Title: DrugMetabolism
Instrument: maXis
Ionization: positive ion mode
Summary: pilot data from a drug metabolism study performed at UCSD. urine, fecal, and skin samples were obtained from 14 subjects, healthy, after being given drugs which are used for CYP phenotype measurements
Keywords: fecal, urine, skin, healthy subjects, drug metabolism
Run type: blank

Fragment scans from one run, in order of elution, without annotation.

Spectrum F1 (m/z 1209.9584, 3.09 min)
126.0525 23
138.0527 96
159.0925 16
167.0356 36
168.0665 20
186.0760 40
204.0871 100
274.0919 90
275.1004 36
292.1011 49
293.1073 15
333.1416 15
366.1382 82
367.1476 17
528.2008 15
657.2393 28
658.2545 16
1122.9478 14
1192.3280 15
1198.8943 15
1202.1235 19
1206.9152 15

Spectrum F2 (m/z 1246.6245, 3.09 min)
133.0576 15
138.0537 43
168.0643 43
186.0750 50
197.0418 15
199.1812 13
204.0854 83
256.0829 15
274.0890 39
292.1033 34
366.1389 100
367.1434 18
629.2763 13
657.2303 13
658.2495 14
1134.4496 13
1197.8441 13
1210.5653 14
1222.7827 13
1223.6785 12
1241.9388 12
1244.2959 12

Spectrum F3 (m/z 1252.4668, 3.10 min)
133.0596 17
138.0555 73
144.0645 20
168.0650 48
186.0751 31
204.0861 77
215.0511 16
274.0904 54
275.0774 16
292.1016 18
366.1433 100
367.1407 13
657.2247 30
1205.8126 12
1209.4590 17
1211.1995 14
1231.8358 14
1244.0189 14
1246.9420 12
1248.4994 12
1249.2809 14
1250.9451 13

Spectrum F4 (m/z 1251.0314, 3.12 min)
130.0649 16
133.0602 18
138.0545 59
168.0664 23
179.0332 30
186.0755 37
204.0860 100
226.1518 15
274.0932 75
292.1032 23
366.1371 41
657.2279 44
912.9493 18
1118.4205 15
1200.0659 16
1224.3340 16
1226.1222 18
1226.8395 17
1237.1182 17
1240.9878 21
1246.3490 21
1249.4305 16

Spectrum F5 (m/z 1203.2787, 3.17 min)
86.0967 21
126.0539 20
138.0532 65
168.0654 47
186.0750 28
204.0853 72
274.0915 48
292.1045 23
366.1386 100
367.1444 20
657.2285 30
659.2448 21
993.6143 20
1133.0006 19
1142.9401 19
1149.2538 20
1152.2216 19
1172.5916 19
1192.6625 22
1197.5586 31
1199.7438 25
1201.5179 34

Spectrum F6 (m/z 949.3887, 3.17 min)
84.0444 38
86.0979 62
120.0797 51
129.1005 47
130.0664 23
136.0752 53
138.0550 65
168.0644 56
179.0328 22
204.0846 100
221.1252 25
274.0965 58
366.1432 57
404.1944 21
657.2307 21
817.2938 21
900.8467 25
912.4805 28
916.3298 22
919.8969 21
930.3917 28
946.6740 23

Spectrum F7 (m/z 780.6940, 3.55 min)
84.0436 37
86.0968 74
110.0706 26
120.0801 100
129.1007 29
136.0744 37
159.0928 28
159.1083 34
217.0822 43
226.1205 24
230.1136 40
240.1219 21
243.1317 19
245.0761 49
258.1059 24
285.0931 23
563.2988 20
755.9203 21
760.7449 19
774.9353 20
776.7924 20
777.2422 24

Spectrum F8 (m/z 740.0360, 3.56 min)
86.0953 100
120.0802 73
159.0914 50
197.1236 22
199.0648 18
217.0818 16
240.1447 18
243.1345 31
245.0709 23
261.1233 17
508.9221 25
631.9540 16
708.5882 17
713.4529 26
721.3035 24
730.3225 18
731.7499 19
736.0726 20
736.9373 19

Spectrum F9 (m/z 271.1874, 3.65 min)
137.1268 13
169.9560 11
256.2739 15
271.1884 100

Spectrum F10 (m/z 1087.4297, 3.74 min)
86.0953 40
120.0793 46
129.1012 31
136.0736 42
147.0781 46
168.0632 39
169.0941 34
204.0831 40
248.1249 39
270.1380 23
288.1578 33
398.2025 49
416.2142 100
702.3416 29
1022.1794 22
1054.4243 27
1066.8126 24
1078.8518 22
1079.7063 23
1083.8766 28
1085.8429 55
1085.9163 28

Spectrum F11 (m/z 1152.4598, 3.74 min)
120.0808 81
129.1019 47
136.0738 44
169.0953 42
240.1000 30
248.1233 48
270.1398 29
284.1216 29
288.1569 100
416.2157 68
529.2589 45
556.2753 32
656.5873 31
684.8689 45
702.3352 40
1091.8169 30
1105.4744 29
1119.4034 31
1142.2770 32
1146.0884 32
1150.1287 47
1150.7843 36

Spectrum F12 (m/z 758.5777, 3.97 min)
86.0981 11
102.0527 14
120.0786 12
130.0630 12
136.0461 11
140.0991 11
159.0927 21
168.0788 14
184.0726 100
488.5842 12
493.2915 11
522.7785 12
550.5863 15
645.3225 14
675.8621 11
687.7156 11
694.8740 12
716.8297 11
729.2014 23
729.5712 15
753.4026 25
758.5870 54

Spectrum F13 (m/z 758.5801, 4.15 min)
84.0433 4
88.0382 6
102.0596 4
172.0551 5
184.0726 100
198.0856 7
243.1330 7
245.0777 5
252.8567 6
330.9058 5
357.1562 5
416.1996 7
456.2185 5
477.2452 5
542.0443 5
542.7049 4
586.2921 5
619.3675 5
625.1057 5
640.8534 5
665.6857 7
717.6940 5

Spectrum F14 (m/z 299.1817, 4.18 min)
95.0511 7
115.9668 9
209.8399 9
214.1452 11
216.8876 11
217.8506 9
217.8729 11
233.9029 30
235.8941 19
238.8528 14
238.9978 12
251.9080 17
258.8918 12
262.8880 6
280.2305 5
280.8400 13
299.1813 100

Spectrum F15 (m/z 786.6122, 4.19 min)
130.0633 6
136.0772 6
159.0881 6
181.1100 8
184.0711 100
195.1104 6
201.1358 6
209.0946 7
216.0962 6
243.1386 6
284.1647 7
285.1076 7
334.1457 8
352.2252 8
355.2385 6
504.2606 8
703.4502 6
713.3624 7
723.4918 8
740.4523 6
755.4249 7
784.5866 20

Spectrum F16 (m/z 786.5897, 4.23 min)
84.0438 6
86.0958 4
129.1015 6
184.0731 100
212.1372 4
443.1859 5
530.0120 4
566.6121 6
576.5585 4
702.1268 4
719.9866 8
730.5927 5
749.6582 8
768.4117 6
784.5923 15
786.6007 31

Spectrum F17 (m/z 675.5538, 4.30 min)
83.0053 4
184.0731 100
185.0686 5
186.0779 8
243.9181 4
439.2636 8
491.6729 5
537.8875 6
538.6575 6
538.9521 5
541.7750 5
581.0593 5
583.6351 4
595.7744 5
632.5860 5
657.5501 7

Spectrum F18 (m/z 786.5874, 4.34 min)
184.0730 100
185.0774 5
781.1434 4
782.5638 5
784.5879 36

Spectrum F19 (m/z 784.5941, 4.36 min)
184.0736 100
186.0736 5
784.5889 24

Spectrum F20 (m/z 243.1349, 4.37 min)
83.0871 10
116.9726 14
159.0297 8
159.9640 9
178.8903 8
178.9613 11
184.8878 11
185.9929 12
187.9783 11
202.8652 12
215.8979 17
238.8769 5
243.1370 100

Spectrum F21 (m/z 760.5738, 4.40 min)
124.9991 9
184.0725 100
185.0752 18
758.5735 25
760.5781 13

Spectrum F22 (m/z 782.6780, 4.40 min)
170.0594 4
184.0733 100
723.4795 4
748.2656 4
758.4224 6
778.5297 5
780.5546 7

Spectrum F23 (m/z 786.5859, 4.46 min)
184.0733 100
185.0772 6
784.5842 32

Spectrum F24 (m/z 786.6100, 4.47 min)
120.0798 4
184.0727 100
784.5847 22
786.6008 33

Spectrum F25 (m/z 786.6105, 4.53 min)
184.0731 100
784.5836 27

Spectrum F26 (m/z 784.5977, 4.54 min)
184.0731 100
185.0765 9
780.5481 6
782.5646 4
784.5880 26

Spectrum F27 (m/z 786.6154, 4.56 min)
184.0727 100
185.0771 5
784.5891 13

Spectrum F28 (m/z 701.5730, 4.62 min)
184.0155 5
184.0728 100
185.0784 13
257.0644 4
322.9757 5
418.1192 4
435.3228 4
516.9045 5
570.9761 4
585.1188 5
644.0165 9

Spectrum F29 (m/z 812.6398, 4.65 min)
84.0456 5
184.0724 100
809.5878 7
809.6469 6
810.6013 22
812.6309 22

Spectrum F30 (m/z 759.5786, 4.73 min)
184.0730 100
185.0729 6
759.5789 17

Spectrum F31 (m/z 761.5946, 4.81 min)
184.0734 100
185.0792 6
758.5673 31
759.5699 14
761.5901 6

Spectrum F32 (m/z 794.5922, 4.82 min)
124.9980 5
166.0555 4
184.0052 4
184.0744 100
185.0751 4
265.2751 5
273.9753 5
353.9444 5
462.0571 4
627.0142 4
664.4813 7
671.1855 4
695.5094 4
697.7627 4
731.4977 5
757.5699 5
787.7194 6
790.5248 5
792.5959 6
794.6029 27

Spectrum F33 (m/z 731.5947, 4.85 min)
184.0736 100
185.0787 8
215.1762 6
313.2819 6
321.7963 6
332.0163 9
337.2751 10
339.2919 6
376.0125 6
428.7087 7
446.7290 5
462.3039 6
475.6761 9
597.5828 9
602.6357 5
616.3814 6
623.0369 6
623.4895 6
632.0654 6
651.3812 6
728.5812 6
731.6033 28

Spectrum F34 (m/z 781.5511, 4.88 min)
184.0729 100

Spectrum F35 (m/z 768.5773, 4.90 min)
184.0736 100
185.0715 6
499.1827 4
500.2297 5
623.5023 5
625.5132 10
626.5349 11

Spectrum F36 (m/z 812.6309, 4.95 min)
184.0729 100
185.0786 6
808.5787 6
809.5916 8
810.6003 20

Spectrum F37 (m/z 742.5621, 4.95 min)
107.0860 4
184.0721 100
185.0800 10
203.1723 4
287.2328 4
301.2547 5
313.2722 10
314.2737 4
317.8297 4
336.7723 6
338.1734 4
367.1446 4
370.4503 6
413.3095 5
426.1683 5
512.9833 5
599.5107 61
600.5063 24
601.5080 7
657.2294 5
740.5251 7
742.5716 15

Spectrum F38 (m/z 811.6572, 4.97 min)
184.0726 100
808.5805 10
809.5983 5

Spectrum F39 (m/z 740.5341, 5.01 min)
86.0960 5
184.0739 100
184.1125 7
241.0686 5
311.0130 5
313.2749 16
343.2075 4
350.1750 5
356.3532 5
504.3450 6
599.5030 46
600.5029 26
637.0078 4
717.1182 4
719.5100 6
737.4790 4
740.5303 5

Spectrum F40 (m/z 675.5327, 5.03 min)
184.0734 100
184.8956 4
185.0777 7

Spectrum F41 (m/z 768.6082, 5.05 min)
184.0736 100
185.0734 5
625.5142 12
626.5218 4

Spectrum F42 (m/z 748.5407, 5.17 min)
124.9980 5
143.0828 6
171.1161 5
184.0720 100
185.0744 13
203.0369 5
253.1627 5
269.2226 6
284.2978 7
359.2630 10
364.2639 45
365.2656 11
385.2735 58
386.2713 10
508.2868 7
545.3582 5
570.5366 8
607.5079 28
608.5016 8
744.5814 8
745.5858 16
746.5947 32

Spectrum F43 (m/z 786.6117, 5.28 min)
184.0726 100
185.0760 6
784.5847 15

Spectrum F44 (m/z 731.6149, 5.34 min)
184.0725 100
185.0779 6
731.6079 35

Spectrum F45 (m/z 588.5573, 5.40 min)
131.0836 11
150.9681 7
177.0975 9
262.2573 7
299.1912 8
329.2092 6
337.1503 11
359.1841 8
363.1710 9
398.2667 9
422.2614 9
442.2505 12
502.3233 6
506.3542 10
510.1127 9
519.5830 8
585.3340 7
585.4391 9
586.0532 8
586.2399 11
586.3682 7
588.5497 100

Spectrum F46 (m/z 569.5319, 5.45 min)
181.1283 7
267.2175 6
282.2924 7
284.2850 10
299.3027 11
310.3229 11
311.8978 6
313.2874 6
325.2081 6
329.3351 5
354.1937 6
379.2812 6
421.7912 6
478.3248 7
478.3531 6
493.0818 5
501.3215 7
542.7188 6
550.7675 8
553.5421 6
566.5642 11
569.5337 100

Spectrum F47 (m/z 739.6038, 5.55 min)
184.0726 100
185.0780 7
381.2999 37
382.2990 10
599.5031 31
600.5100 11
601.5165 6

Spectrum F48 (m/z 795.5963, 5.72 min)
184.0724 100
185.0764 5
792.5870 6
793.5746 6
795.6078 15

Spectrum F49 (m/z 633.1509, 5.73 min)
96.0682 6
202.8902 7
225.0745 8
225.1653 6
268.9954 9
285.0197 8
286.0149 6
297.0900 9
299.0803 7
300.0585 6
355.0674 8
357.0701 7
361.0193 8
371.0951 7
373.1019 15
374.1011 14
395.9207 8
431.0928 9
485.1908 6
597.5191 8
631.5646 10
633.1541 100

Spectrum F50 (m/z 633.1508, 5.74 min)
224.0656 12
226.0652 14
249.1308 11
264.2662 9
274.0941 8
302.0741 10
350.3026 9
355.0764 27
356.0750 18
373.0366 12
373.1044 29
383.3708 11
446.1227 10
448.9653 10
451.1603 11
456.8395 9
465.7425 9
606.5642 11
629.5546 8
630.5555 10
631.4937 10
633.1517 100

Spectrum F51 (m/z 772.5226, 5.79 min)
184.0724 100
768.5931 12
769.5903 9
770.6006 8

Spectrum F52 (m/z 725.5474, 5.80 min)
184.0724 59
266.2838 5
279.2635 4
337.2712 4
361.2742 100
362.2773 25
363.2817 4
364.2621 40
365.2607 6
484.2860 7
542.4879 12
543.4922 4
583.5095 19
584.5156 6
666.4816 16
667.4818 8
725.5519 45

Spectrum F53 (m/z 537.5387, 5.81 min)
89.0609 4
123.0372 6
170.9923 5
184.0715 5
192.0926 8
215.1194 6
256.2658 13
264.1017 6
281.2968 6
282.2822 100
283.2824 11
284.2864 13
299.3059 47
300.3147 12
336.8060 4
365.7387 8
501.4792 5
535.1245 5
535.3384 6
537.5406 54

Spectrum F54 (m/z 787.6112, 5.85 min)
184.0727 100
185.0755 8
784.5820 6
787.6033 18

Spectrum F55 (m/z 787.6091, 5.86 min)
184.0727 100
185.0765 6
784.5800 6
787.6056 13

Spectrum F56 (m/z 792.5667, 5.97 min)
184.0724 100
185.0759 9
186.0780 5
651.5313 23
652.5358 12
788.6108 24
789.6082 15
792.5638 6

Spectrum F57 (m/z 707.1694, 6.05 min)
184.0732 100
185.0762 8
703.5771 14
704.5800 12

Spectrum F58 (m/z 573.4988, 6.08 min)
95.0826 5
179.1407 4
223.1288 7
236.1503 5
242.0095 4
291.1827 6
313.3283 4
315.1420 5
315.2422 4
344.7779 3
367.2008 4
370.0641 4
397.2106 5
398.8502 3
437.8348 3
444.9323 3
519.3610 3
570.4998 5
571.4277 3
573.4951 100

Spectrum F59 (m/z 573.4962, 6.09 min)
101.0712 5
135.1165 3
185.0749 4
237.1030 5
264.1882 3
299.3658 3
309.1607 7
314.1987 4
337.2067 4
441.3128 3
469.3311 3
478.3156 4
511.4602 3
529.4065 4
544.2103 3
546.1719 4
569.9940 3
570.5811 3
571.4036 3
573.4966 100

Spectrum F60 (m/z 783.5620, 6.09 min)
184.0730 100
185.0757 5
